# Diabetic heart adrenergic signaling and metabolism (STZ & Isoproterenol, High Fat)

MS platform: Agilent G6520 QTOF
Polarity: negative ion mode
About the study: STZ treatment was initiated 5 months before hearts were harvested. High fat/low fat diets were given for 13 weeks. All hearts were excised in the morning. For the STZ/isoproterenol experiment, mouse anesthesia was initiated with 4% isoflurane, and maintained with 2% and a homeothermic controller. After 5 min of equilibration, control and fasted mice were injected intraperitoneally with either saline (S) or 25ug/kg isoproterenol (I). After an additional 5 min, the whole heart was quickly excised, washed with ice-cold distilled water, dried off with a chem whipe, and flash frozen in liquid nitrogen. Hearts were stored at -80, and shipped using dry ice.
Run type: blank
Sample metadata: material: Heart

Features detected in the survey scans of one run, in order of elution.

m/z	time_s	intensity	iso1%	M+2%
254.962	1475	5.5e2	-	-
877.948	1475	5.4e2	-	-
137.937	1476	6.1e2	-	-
283.266	1478	7.3e2	-	-
209.934	1478	6.0e2	-	-
289.910	1479	6.9e2	-	-
191.019	1479	5.6e2	-	-
395.865	1480	1.1e3	-	-
365.893	1480	6.6e2	-	-
380.901	1481	8.5e2	-	-
283.264	1482	7.6e2	-	-
176.978	1484	5.2e2	-	-
379.915	1485	5.2e2	-	-
294.889	1486	9.6e2	-	-
518.851	1486	6.4e2	-	-
177.037	1486	5.2e2	-	-
395.868	1487	1.1e3	-	-
216.916	1488	7.6e2	-	-
938.996	1490	8.1e2	-	-
197.956	1490	6.6e2	-	-
370.873	1492	9.9e2	-	-
152.940	1492	5.6e2	-	-
603.959	1493	9.4e2	-	-
209.934	1493	6.2e2	-	-
439.875	1494	7.1e2	-	-
191.018	1494	6.4e2	-	-
276.934	1495	7.9e2	-	-
247.045	1495	7.5e2	-	-
461.278	1495	6.0e2	-	-
275.109	1495	5.3e2	-	-
120.038	1496	7.5e2	-	-
475.844	1497	5.8e2	-	-
487.281	1497	5.7e2	-	-
188.937	1498	5.9e2	-	-
332.913	1499	6.3e2	-	-
500.841	1500	6.7e2	-	-
693.970	1500	5.4e2	-	-
380.907	1501	8.2e2	-	-
412.822	1501	5.9e2	-	-
461.265	1501	5.6e2	-	-
235.923	1501	5.2e2	-	-
294.893	1503	9.2e2	-	-
276.931	1503	8.8e2	-	-
313.909	1503	7.9e2	-	-
275.105	1503	6.0e2	-	-
134.896	1504	6.9e2	-	-
98.953	1504	6.2e2	-	-
247.045	1505	6.8e2	-	-
442.868	1505	6.7e2	-	-
330.920	1507	9.7e2	-	-
959.974	1508	7.4e2	-	-
254.958	1508	5.8e2	-	-
358.882	1509	8.3e2	-	-
311.912	1509	7.9e2	-	-
412.829	1509	6.8e2	-	-
464.001	1510	7.7e2	-	-
350.860	1512	1.2e3	-	-
188.941	1512	7.5e2	-	-
280.906	1512	5.2e2	-	-
338.893	1513	1.2e3	-	-
403.557	1513	8.3e2	-	-
247.049	1514	5.4e2	-	-
208.070	1515	5.2e2	-	-
173.075	1517	5.2e2	-	-
366.893	1517	7.3e2	-	-
330.861	1517	5.8e2	-	-
959.965	1519	6.7e2	-	-
1010.007	1519	6.2e2	-	-
235.923	1519	6.0e2	-	-
132.932	1521	6.6e2	-	-
318.887	1522	1.3e3	-	-
146.028	1522	6.3e2	-	-
967.000	1522	6.2e2	-	-
209.932	1522	6.1e2	-	-
176.923	1523	7.2e2	-	-
152.938	1523	5.5e2	-	-
959.972	1524	7.1e2	-	-
280.904	1525	6.3e2	-	-
293.892	1526	1.3e3	-	-
260.918	1526	1.3e3	-	-
233.046	1526	9.9e2	-	-
188.937	1526	5.9e2	-	-
442.872	1527	7.2e2	-	-
938.992	1527	7.1e2	-	-
283.266	1527	6.6e2	-	-
134.972	1528	5.6e2	-	-
412.824	1530	9.1e2	-	-
276.933	1530	8.7e2	-	-
332.861	1530	6.8e2	-	-
503.277	1530	6.0e2	-	-
289.911	1531	6.7e2	-	-
134.897	1531	6.7e2	-	-
273.883	1533	9.4e2	-	-
254.962	1533	6.0e2	-	-
197.958	1534	8.8e2	-	-
247.049	1534	5.6e2	-	-
338.900	1535	1.1e3	-	-
199.954	1536	6.0e2	-	-
332.856	1537	7.6e2	-	-
176.924	1537	7.4e2	-	-
358.883	1537	6.1e2	-	-
290.905	1537	5.1e2	-	-
1010.000	1538	5.5e2	-	-
414.870	1538	5.3e2	-	-
316.882	1539	8.9e2	-	-
1040.033	1539	7.2e2	-	-
134.895	1539	6.5e2	-	-
1184.019	1539	5.7e2	-	-
983.999	1540	1.1e3	-	-
313.907	1540	9.0e2	-	-
137.937	1540	6.9e2	-	-
128.036	1541	8.4e2	-	-
412.828	1541	7.2e2	-	-
407.277	1541	6.0e2	-	-
487.282	1541	5.6e2	-	-
247.051	1541	5.3e2	-	-
191.020	1542	7.9e2	-	-
174.060	1542	7.0e2	-	-
461.274	1542	6.4e2	-	-
192.067	1542	5.8e2	-	-
230.916	1543	9.0e2	-	-
1040.037	1545	9.0e2	-	-
358.879	1545	7.8e2	-	-
152.938	1545	7.7e2	-	-
514.948	1546	7.6e2	-	-
283.266	1546	7.1e2	-	-
500.840	1548	7.5e2	-	-
264.006	1548	5.9e2	-	-
332.860	1548	5.9e2	-	-
332.913	1548	5.7e2	-	-
311.911	1549	1.3e3	-	-
330.917	1549	1.1e3	-	-
439.877	1549	8.0e2	-	-
59.015	1551	6.9e2	-	-
216.917	1551	6.6e2	-	-
379.916	1551	5.6e2	-	-
394.858	1552	5.4e2	-	-
233.043	1553	9.1e2	-	-
959.982	1553	5.3e2	-	-
311.907	1554	1.0e3	-	-
503.276	1554	5.2e2	-	-
138.940	1555	8.6e2	-	-
350.861	1556	1.2e3	-	-
1122.019	1556	1.0e3	-	-
380.904	1556	9.1e2	-	-
137.937	1556	7.4e2	-	-
476.841	1556	6.8e2	-	-
280.903	1556	6.6e2	-	-
366.896	1557	8.4e2	-	-
330.919	1558	1.2e3	37	-
461.269	1558	5.8e2	-	-
458.829	1558	5.2e2	-	-
370.870	1559	1.1e3	-	-
365.894	1559	5.3e2	-	-
984.005	1560	8.0e2	-	-
120.038	1560	6.0e2	-	-
283.265	1562	6.8e2	-	-
578.816	1564	7.7e2	-	-
330.912	1565	1.1e3	-	-
273.883	1565	9.7e2	-	-
1015.995	1565	5.5e2	-	-
294.892	1566	9.9e2	-	-
276.936	1566	9.3e2	-	-
98.952	1566	6.1e2	-	-
354.957	1567	7.9e2	-	-
693.972	1567	5.5e2	-	-
264.009	1568	8.4e2	-	-
316.883	1568	7.9e2	-	-
514.946	1568	7.0e2	-	-
441.869	1568	5.2e2	-	-
398.863	1569	1.2e3	-	-
268.902	1569	6.5e2	-	-
457.830	1569	5.9e2	-	-
461.275	1569	5.4e2	-	-
314.908	1570	1.2e3	-	-
358.885	1570	7.0e2	-	-
290.906	1570	5.2e2	-	-
408.016	1571	6.5e2	-	-
176.914	1572	8.4e2	-	-
358.878	1572	7.9e2	-	-
514.954	1572	6.5e2	-	-
432.933	1572	6.0e2	-	-
547.942	1573	1.2e3	-	-
313.910	1573	8.0e2	-	-
311.910	1574	1.1e3	-	-
412.826	1574	8.6e2	-	-
197.958	1574	8.1e2	-	-
276.932	1574	7.8e2	-	-
500.839	1574	6.7e2	-	-
456.833	1575	1.2e3	-	-
380.907	1575	9.5e2	-	-
134.972	1575	5.4e2	-	-
414.872	1575	5.3e2	-	-
209.937	1575	5.3e2	-	-
174.062	1577	8.1e2	-	-
338.899	1578	1.1e3	30	-
208.071	1578	5.8e2	-	-
317.888	1578	5.7e2	-	-
518.848	1579	8.0e2	-	-
96.970	1579	6.3e2	-	-
265.009	1579	5.4e2	-	-
314.907	1580	1.2e3	-	-
372.971	1580	8.2e2	-	-
350.861	1581	1.2e3	-	-
433.298	1581	1.0e3	-	-
448.005	1581	7.5e2	-	-
138.942	1581	7.5e2	-	-
268.899	1581	5.7e2	-	-
395.868	1582	1.3e3	-	-
158.926	1582	1.2e3	-	-
408.013	1582	8.9e2	-	-
535.809	1582	8.4e2	-	-
476.840	1582	7.1e2	-	-
457.834	1582	5.3e2	-	-
276.937	1583	7.0e2	-	-
264.006	1584	9.0e2	-	-
366.897	1584	7.4e2	-	-
176.895	1585	9.3e2	-	-
514.947	1585	7.2e2	-	-
235.922	1585	5.4e2	-	-
547.947	1586	1.1e3	-	-
280.902	1586	5.6e2	-	-
529.972	1587	6.5e2	-	-
191.020	1588	8.9e2	-	-
332.859	1588	8.1e2	-	-
574.305	1588	7.7e2	-	-
463.275	1588	6.9e2	-	-
519.253	1588	5.3e2	-	-
565.952	1589	9.1e2	-	-
427.029	1589	6.1e2	-	-
446.268	1590	1.0e3	-	-
529.286	1590	7.6e2	-	-
248.975	1590	7.4e2	-	-
435.269	1590	7.4e2	-	-
486.253	1590	7.3e2	-	-
575.303	1590	7.2e2	-	-
544.288	1590	6.7e2	-	-
543.289	1590	5.4e2	-	-
517.275	1591	9.0e2	-	-
592.321	1591	8.6e2	-	-
549.287	1591	7.3e2	-	-
268.899	1591	6.4e2	-	-
502.263	1591	5.9e2	-	-
602.316	1591	5.4e2	-	-
472.248	1591	5.4e2	-	-
406.245	1591	5.4e2	-	-
418.241	1592	8.8e2	-	-
689.359	1592	8.8e2	-	-
651.352	1592	8.7e2	-	-
664.339	1592	8.7e2	-	-
590.334	1592	8.5e2	-	-
592.331	1592	8.3e2	-	-
247.045	1592	8.0e2	-	-
649.355	1592	7.1e2	-	-
593.322	1592	7.0e2	-	-
679.353	1592	6.9e2	-	-
620.322	1592	6.6e2	-	-
647.352	1592	6.6e2	-	-
759.373	1592	5.9e2	-	-
660.347	1592	5.6e2	-	-
614.308	1592	5.5e2	-	-
462.262	1593	9.8e2	-	-
505.278	1593	8.3e2	-	-
606.332	1593	7.3e2	-	-
197.038	1593	7.1e2	-	-
620.337	1593	6.6e2	-	-
690.364	1593	6.3e2	-	-
547.305	1593	6.3e2	-	-
623.357	1593	6.3e2	-	-
721.366	1593	6.1e2	-	-
216.914	1593	5.9e2	-	-
705.362	1593	5.9e2	-	-
708.364	1593	5.6e2	-	-
629.332	1593	5.5e2	-	-
634.336	1593	5.2e2	-	-
635.357	1594	1.3e3	-	-
486.259	1594	7.9e2	-	-
633.359	1594	7.7e2	-	-
621.338	1594	7.6e2	-	-
209.937	1594	7.5e2	-	-
564.332	1594	6.8e2	-	-
622.327	1594	6.5e2	-	-
692.352	1594	6.3e2	-	-
613.322	1594	6.0e2	-	-
646.336	1594	6.0e2	-	-
330.864	1594	6.0e2	-	-
694.360	1594	5.5e2	-	-
637.356	1595	1.1e3	-	-
618.343	1595	9.5e2	-	-
959.974	1595	8.3e2	-	-
681.354	1595	8.0e2	-	-
656.338	1595	7.7e2	-	-
723.362	1595	7.4e2	-	-
771.379	1595	7.0e2	-	-
626.331	1595	7.0e2	-	-
685.362	1595	6.9e2	-	-
669.360	1595	6.8e2	-	-
687.357	1595	6.1e2	-	-
813.408	1595	5.9e2	-	-
478.266	1595	5.6e2	-	-
503.284	1596	1.3e3	-	-
673.358	1596	1.2e3	67	-
682.349	1596	1.1e3	-	-
618.351	1596	1.1e3	-	-
729.368	1596	9.3e2	-	-
268.904	1596	9.3e2	-	-
677.356	1596	8.2e2	-	-
665.344	1596	8.0e2	-	-
605.333	1596	7.8e2	-	-
738.361	1596	7.6e2	-	-
659.359	1596	7.3e2	-	-
270.896	1596	7.2e2	-	-
740.381	1596	6.7e2	-	-
724.366	1596	6.7e2	-	-
641.337	1596	6.5e2	-	-
684.349	1596	6.5e2	-	-
445.261	1596	6.2e2	-	-
766.396	1596	6.0e2	-	-
794.400	1596	5.8e2	-	-
548.300	1596	5.8e2	-	-
768.383	1596	5.7e2	-	-
632.331	1596	5.7e2	-	-
773.382	1596	5.4e2	-	-
442.018	1597	1.3e3	-	-
663.353	1597	1.1e3	-	-
619.340	1597	9.3e2	-	-
683.355	1597	9.3e2	-	-
698.360	1597	8.9e2	-	-
725.375	1597	8.9e2	-	-
657.347	1597	8.4e2	-	-
505.271	1597	7.8e2	-	-
639.346	1597	7.8e2	-	-
767.391	1597	7.4e2	-	-
756.392	1597	7.0e2	-	-
601.328	1597	6.7e2	-	-
837.425	1597	6.3e2	-	-
749.378	1597	6.2e2	-	-
642.336	1597	5.7e2	-	-
718.368	1597	5.6e2	-	-
696.350	1597	5.3e2	-	-
379.917	1597	5.2e2	-	-
672.344	1597	5.1e2	-	-
501.273	1598	9.9e2	-	-
691.362	1598	9.5e2	-	-
709.358	1598	9.4e2	-	-
247.048	1598	8.1e2	-	-
477.276	1598	8.0e2	-	-
715.370	1598	8.0e2	-	-
754.379	1598	7.0e2	-	-
633.351	1598	6.8e2	-	-
817.427	1598	6.8e2	-	-
687.375	1598	6.5e2	-	-
631.343	1598	6.4e2	-	-
653.358	1598	6.3e2	-	-
192.070	1598	5.9e2	-	-
652.338	1598	5.7e2	-	-
829.415	1598	5.5e2	-	-
799.417	1598	5.3e2	-	-
339.031	1598	5.2e2	-	-
727.367	1599	1.3e3	51	-
515.284	1599	1.0e3	-	-
713.358	1599	1.0e3	63	-
609.346	1599	9.5e2	-	-
741.370	1599	8.5e2	-	-
757.390	1599	8.4e2	-	-
707.363	1599	7.8e2	-	-
423.273	1599	7.6e2	-	-
649.341	1599	7.6e2	-	-
847.424	1599	7.6e2	-	-
662.356	1599	7.3e2	-	-
749.358	1599	6.9e2	-	-
811.403	1599	6.7e2	-	-
743.378	1599	6.7e2	-	-
832.405	1599	6.5e2	-	-
716.375	1599	6.5e2	-	-
819.405	1599	6.5e2	-	-
801.402	1599	6.1e2	-	-
873.442	1599	6.1e2	-	-
676.365	1599	5.8e2	-	-
192.910	1599	5.6e2	-	-
686.355	1599	5.6e2	-	-
249.037	1599	5.3e2	-	-
720.365	1599	5.2e2	-	-
755.393	1600	1.1e3	-	-
697.356	1600	1.1e3	-	-
338.898	1600	9.8e2	-	-
656.348	1600	8.2e2	-	-
783.409	1600	8.0e2	71	-
450.302	1600	7.9e2	-	-
603.336	1600	7.6e2	63	-
811.416	1600	7.4e2	-	-
593.334	1600	7.3e2	-	-
470.263	1600	6.7e2	-	-
667.347	1600	6.5e2	-	-
712.366	1600	6.4e2	-	-
283.262	1600	6.2e2	-	-
546.311	1600	5.8e2	-	-
855.432	1600	5.6e2	-	-
831.407	1600	5.5e2	-	-
771.394	1600	5.4e2	-	-
